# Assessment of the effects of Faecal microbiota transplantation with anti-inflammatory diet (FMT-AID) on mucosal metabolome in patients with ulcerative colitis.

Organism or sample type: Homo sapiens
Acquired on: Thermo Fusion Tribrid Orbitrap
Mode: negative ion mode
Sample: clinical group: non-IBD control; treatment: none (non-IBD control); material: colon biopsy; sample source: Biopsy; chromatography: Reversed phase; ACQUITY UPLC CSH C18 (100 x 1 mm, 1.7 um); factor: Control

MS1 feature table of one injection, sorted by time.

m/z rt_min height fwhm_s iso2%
266.989 1.37 1.2e4 23 -
284.843 1.37 1.0e4 12 -
156.925 1.40 1.1e5 35 -
216.899 1.40 4.0e4 32 -
293.856 1.40 2.6e4 28 -
96.980 1.40 2.2e4 9 -
133.018 1.40 1.6e4 12 -
224.843 1.40 1.3e4 16 -
310.979 1.40 1.3e4 16 -
225.829 1.40 1.2e4 27 -
151.874 1.40 1.0e4 7 -
286.843 1.40 9.8e3 18 -
352.967 1.40 9.2e3 14 -
132.030 1.40 8.1e3 28 -
412.883 1.43 6.2e4 12 -
252.905 1.43 4.4e4 44 -
268.870 1.43 3.3e4 41 -
336.888 1.43 3.2e4 18 -
274.887 1.43 2.8e4 19 -
206.870 1.43 2.1e4 41 -
283.835 1.43 1.9e4 28 -
390.901 1.43 1.7e4 9 -
278.899 1.43 1.7e4 32 -
314.896 1.43 1.7e4 23 -
254.902 1.43 1.6e4 28 -
208.867 1.43 1.6e4 46 -
296.978 1.43 1.5e4 48 -
270.867 1.43 1.4e4 21 -
428.848 1.43 1.3e4 7 -
194.952 1.43 1.2e4 9 -
574.936 1.43 1.1e4 12 -
220.943 1.43 8.5e3 9 -
198.918 1.46 5.9e4 46 -
231.863 1.46 2.7e4 23 -
316.854 1.46 9.6e3 9 -
404.054 1.49 4.3e4 12 -
91.014 1.49 1.6e4 7 -
362.975 1.49 1.4e4 16 -
272.018 1.49 1.4e4 9 -
172.986 1.49 1.3e4 16 -
539.981 1.49 1.2e4 11 -
434.864 1.49 1.2e4 11 -
218.896 1.49 1.1e4 18 -
280.993 1.49 9.7e3 7 -
118.998 1.49 8.7e3 7 -
164.957 1.52 7.2e4 21 -
216.919 1.52 2.7e4 32 -
442.004 1.52 2.1e4 21 -
613.141 1.52 1.6e4 32 -
337.890 1.52 1.6e4 18 -
114.020 1.52 1.3e4 156 -
439.097 1.52 1.2e4 23 -
276.884 1.52 1.1e4 12 -
198.888 1.52 1.1e4 19 -
294.000 1.52 9.8e3 9 -
159.939 1.52 9.5e3 14 -
233.860 1.52 8.8e3 14 -
288.950 1.52 8.3e3 11 -
233.155 1.52 7.6e3 9 -
208.983 1.55 1.0e5 11 -
201.038 1.55 4.5e4 7 -
231.968 1.55 3.3e4 7 -
239.913 1.55 3.2e4 9 -
270.954 1.55 2.5e4 12 -
166.975 1.55 2.5e4 71 -
231.028 1.55 1.4e4 18 -
245.007 1.55 1.1e4 7 -
216.890 1.55 1.1e4 20 -
359.048 1.55 9.2e3 9 -
348.971 1.55 7.6e3 14 -
157.012 1.58 7.9e4 9 -
199.001 1.58 4.9e4 87 -
218.982 1.58 4.2e4 12 -
233.947 1.58 3.5e4 9 -
195.806 1.58 2.1e4 16 -
181.947 1.58 1.8e4 25 -
212.887 1.58 1.6e4 37 -
347.911 1.58 1.5e4 18 -
261.073 1.58 1.1e4 7 -
259.068 1.58 9.0e3 9 -
166.018 1.58 8.3e3 16 -
429.021 1.58 7.9e3 14 -
141.056 1.58 7.0e3 14 -
316.981 1.61 6.4e4 41 -
197.802 1.61 2.9e4 30 -
318.978 1.61 2.1e4 35 -
226.928 1.61 1.8e4 25 -
135.027 1.61 1.8e4 16 -
187.873 1.61 1.1e4 25 -
327.010 1.64 2.5e4 16 -
286.980 1.64 2.3e4 16 -
346.056 1.64 2.3e4 27 -
241.892 1.64 1.7e4 21 -
362.987 1.64 9.2e3 7 -
162.957 1.64 8.7e3 14 -
156.030 1.64 7.9e3 20 -
335.050 1.67 1.1e5 11 -
266.947 1.67 5.5e4 12 -
264.989 1.67 3.8e4 20 -
427.051 1.67 3.4e4 12 -
